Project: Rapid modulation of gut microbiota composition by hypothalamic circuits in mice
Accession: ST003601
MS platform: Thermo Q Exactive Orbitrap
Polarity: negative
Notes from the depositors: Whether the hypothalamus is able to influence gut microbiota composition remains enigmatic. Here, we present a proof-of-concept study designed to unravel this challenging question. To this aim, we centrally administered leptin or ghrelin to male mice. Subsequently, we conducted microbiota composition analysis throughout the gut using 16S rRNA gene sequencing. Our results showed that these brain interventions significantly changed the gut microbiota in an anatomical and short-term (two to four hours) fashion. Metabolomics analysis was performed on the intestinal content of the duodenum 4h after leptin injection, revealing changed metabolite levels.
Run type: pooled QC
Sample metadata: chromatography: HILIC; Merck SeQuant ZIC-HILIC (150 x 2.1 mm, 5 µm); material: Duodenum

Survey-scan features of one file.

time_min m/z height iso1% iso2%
12.74 214.049 2.6e7 5 -
12.90 128.037 6.5e6 - -
12.90 231.932 1.5e6 - -
12.90 195.052 1.0e6 7 -
12.96 133.016 9.8e6 4 1
12.96 96.970 1.4e6 - -
12.96 205.084 9.8e5 - -
13.17 61.988 5.6e6 - -
13.22 146.967 2.5e6 - -
13.22 91.001 1.5e6 - -
13.33 245.984 1.1e6 - -
13.39 91.004 2.0e8 - -
13.39 112.053 2.6e6 - -
13.49 302.101 4.8e7 9 2
13.49 242.080 5.1e6 7 -
13.49 559.205 2.3e6 19 -
13.55 61.988 8.7e5 - -
13.65 91.004 2.1e8 2 -
13.87 231.932 1.2e6 - -
13.97 191.068 1.2e6 - -
14.13 61.988 5.9e6 - -
14.13 92.008 4.8e6 - -
14.19 133.016 3.1e6 - -
14.45 146.967 4.6e6 - -
14.51 91.004 2.0e8 - -
14.62 133.016 7.0e6 - -
14.67 91.004 2.1e8 2 -
14.67 228.065 1.8e7 6 1
14.67 89.025 4.6e6 - -
14.67 168.044 2.5e6 5 -
14.88 146.967 9.7e5 - -
14.99 91.001 1.8e6 - -
15.04 91.004 2.3e8 2 -
15.04 96.961 1.7e7 - -
15.04 128.037 6.0e6 5 -
15.04 196.924 3.9e6 - -
15.04 245.984 2.4e6 - -
15.10 194.928 4.4e7 - -
15.10 80.975 1.4e6 - -
15.10 216.910 1.1e6 - -
15.20 231.932 1.9e6 3 2
15.58 61.988 5.8e6 - -
15.68 128.037 5.8e6 - -
15.68 187.862 2.1e6 - -
15.68 160.843 1.7e6 - -
15.68 162.840 1.6e6 3 -
15.68 189.859 1.3e6 3 15
15.85 61.988 6.2e6 - -
16.17 154.063 1.1e7 7 -
16.17 163.075 2.6e6 - -
16.17 217.058 1.8e6 7 -
16.43 91.004 2.1e8 - -
16.49 173.105 6.5e6 5 -
16.70 92.008 4.9e6 - -
16.75 128.037 3.9e6 - -
16.75 187.862 1.8e6 - -
16.75 160.843 1.4e6 - -
16.75 162.840 1.3e6 - -
16.75 189.859 1.1e6 - -
16.92 91.001 1.6e6 - -
16.97 91.004 2.4e8 - -
17.13 128.037 6.4e6 - -
17.13 80.975 1.2e6 - -
17.18 91.004 2.2e8 2 -
17.29 61.988 6.0e6 - -
17.40 128.037 3.8e6 - -
17.56 92.008 5.4e6 - -
17.77 146.967 7.7e6 - -
17.82 91.004 2.3e8 - -
17.82 112.053 1.3e6 - -
17.88 128.037 4.8e6 - -
17.88 160.843 2.6e6 - -
18.09 91.004 2.2e8 2 1
18.09 61.988 6.0e6 - -
18.25 93.009 2.0e6 - -
18.57 89.025 4.8e6 - -
18.90 91.004 2.4e8 2 -
19.06 61.988 5.1e6 - -
19.12 160.843 3.1e6 - -
19.17 128.037 4.5e6 5 -
19.49 91.004 2.3e8 - -
19.60 128.037 3.9e6 - -
19.65 61.988 5.5e6 - -
19.76 128.037 2.5e6 - -
19.81 187.862 8.2e6 - -
19.81 89.025 4.9e6 - -
19.81 214.881 3.3e6 - -
19.87 189.859 5.2e6 2 -
19.87 160.843 4.0e6 - -
19.87 216.877 1.1e6 - -
20.08 91.004 2.3e8 2 -
20.13 128.037 5.5e6 - -
20.40 91.004 2.2e8 - -
20.45 174.957 3.0e6 3 1
20.51 91.004 2.3e8 - -
20.67 61.988 5.5e6 - -
20.72 89.025 4.8e6 - -
20.72 91.001 1.6e6 - -
21.09 91.004 2.3e8 2 1
21.20 61.988 5.4e6 - -
21.25 91.001 1.6e6 - -
21.52 160.843 4.7e6 - -
21.52 164.837 1.4e6 - -
21.57 93.009 2.3e6 - -
21.63 61.988 5.5e6 - -
21.63 89.025 4.9e6 - -
21.73 91.004 2.4e8 2 -
21.73 164.837 1.3e6 - -
21.79 128.037 3.4e6 - -
22.05 61.988 5.2e6 - -
22.21 61.988 5.2e6 - -
22.21 128.037 3.7e6 - -
22.27 91.004 2.3e8 - -
22.32 61.988 5.4e6 - -
22.32 91.002 1.5e6 - -
22.48 93.009 2.3e6 - -
22.64 89.025 4.9e6 - -
22.80 91.004 2.2e8 - -
22.86 61.988 5.3e6 - -
23.02 92.008 5.2e6 - -
23.13 93.009 2.3e6 - -
23.18 61.988 5.5e6 - -
23.18 92.008 5.1e6 - -
23.39 92.008 5.2e6 - -
23.71 61.988 5.3e6 - -
23.71 91.002 1.6e6 - -
23.77 92.008 5.2e6 - -
23.77 128.037 3.5e6 - -
24.20 91.004 2.2e8 2 1
24.20 243.899 1.9e6 - -
24.25 61.988 5.5e6 - -
24.79 61.988 5.6e6 - -
24.90 93.009 2.1e6 - -
24.95 146.967 9.3e6 0 -
25.16 91.004 2.3e8 0 1
25.16 128.037 5.7e6 6 -
25.22 135.033 1.1e6 - -
25.43 92.008 5.3e6 - -
25.54 146.967 9.9e6 - -
25.59 61.988 6.2e6 - -
25.59 241.899 1.6e6 - -
25.59 129.977 9.0e5 - -
25.86 91.004 2.3e8 - -
25.86 128.037 5.0e6 - -
25.91 214.881 7.3e6 - -
25.96 89.025 3.8e6 - -
25.96 216.877 2.2e6 - -
26.02 159.880 1.1e6 - -
26.12 128.037 3.7e6 - -
26.23 146.967 1.1e7 - -
26.23 61.988 7.1e6 - -
26.34 91.004 2.0e8 - -
26.44 91.004 2.1e8 - -
26.44 191.856 1.4e6 - -
26.50 89.025 3.5e6 - -
26.66 164.837 1.7e6 - -
26.71 91.004 1.9e8 0 -
26.71 187.862 1.5e7 - -
26.71 189.859 9.0e6 3 1
26.71 162.840 5.9e6 - -
26.71 185.866 8.7e5 - -
26.76 61.988 7.8e6 - -
26.76 160.843 5.9e6 - -
26.82 92.008 4.3e6 - -
26.82 128.037 2.3e6 - -
26.87 255.822 8.7e5 - -
27.14 164.837 1.7e6 - -
27.35 93.009 1.5e6 - -
27.62 128.037 3.6e6 - -
27.72 61.988 9.7e6 - -
27.78 91.004 1.6e8 - -
27.83 146.967 1.4e7 - -
27.88 91.007 1.1e6 6 -
27.88 257.819 8.5e5 - -
27.99 80.975 9.3e5 - -
27.99 231.944 9.1e5 - -
28.31 91.004 1.5e8 - -
28.31 61.988 1.0e7 - -
28.31 128.037 2.2e6 - -
28.57 80.975 9.2e5 - -
28.74 91.004 1.3e8 2 -
28.84 128.037 2.2e6 - -
28.90 61.988 1.1e7 - -
28.95 80.975 1.0e6 - -
29.00 86.000 9.0e5 - -
29.11 121.945 1.1e6 - -
29.11 91.001 8.5e5 - -
29.32 91.004 1.2e8 - -
29.38 61.988 1.1e7 - -
29.38 89.025 1.9e6 - -
29.43 146.967 1.1e7 - -
29.43 80.975 1.0e6 - -
29.43 68.996 8.7e5 - -
29.48 61.988 1.1e7 - -
29.48 133.015 1.3e6 - -
29.59 86.000 1.1e6 - -
29.64 128.037 1.8e6 - -
29.86 61.988 9.5e6 0 -
30.02 89.025 1.4e6 - -
30.02 80.975 1.2e6 - -
30.07 149.996 5.1e6 - -
30.07 128.037 1.7e6 - -
30.13 121.945 1.1e6 - -
30.29 149.996 5.3e6 - -
30.29 128.037 1.6e6 - -
30.45 91.004 8.4e7 - -
30.45 86.000 1.4e6 2 -
30.45 89.025 1.4e6 - -
30.45 126.937 1.1e6 - -
30.50 80.975 1.2e6 - -
30.55 128.037 1.7e6 - -
30.61 68.996 1.0e6 - -
30.88 61.988 9.3e6 - -
30.88 86.000 1.3e6 - -
30.98 146.967 8.1e6 - -
30.98 149.996 5.7e6 - -
30.98 121.945 1.0e6 - -
31.09 91.004 8.3e7 - -
31.26 146.967 8.1e6 - -
31.26 128.037 1.8e6 - -
31.26 86.000 1.5e6 - -
31.26 80.975 1.2e6 - -
31.26 68.996 9.5e5 - -
31.31 132.869 8.9e5 - -
31.58 91.004 8.2e7 - -
31.58 80.975 1.4e6 - -
31.69 146.967 8.6e6 - -
31.69 68.996 9.5e5 - -
31.79 80.975 1.1e6 - -
31.96 86.000 1.5e6 - -
31.96 132.869 1.1e6 - -
32.01 146.967 9.5e6 - -
32.01 149.996 5.8e6 - -
32.01 128.037 1.8e6 - -
32.01 121.945 9.8e5 - -
32.06 68.996 9.8e5 - -
32.28 91.004 7.5e7 - -
32.33 61.988 9.8e6 - -
32.77 61.988 9.8e6 - -
32.77 146.967 8.9e6 - -
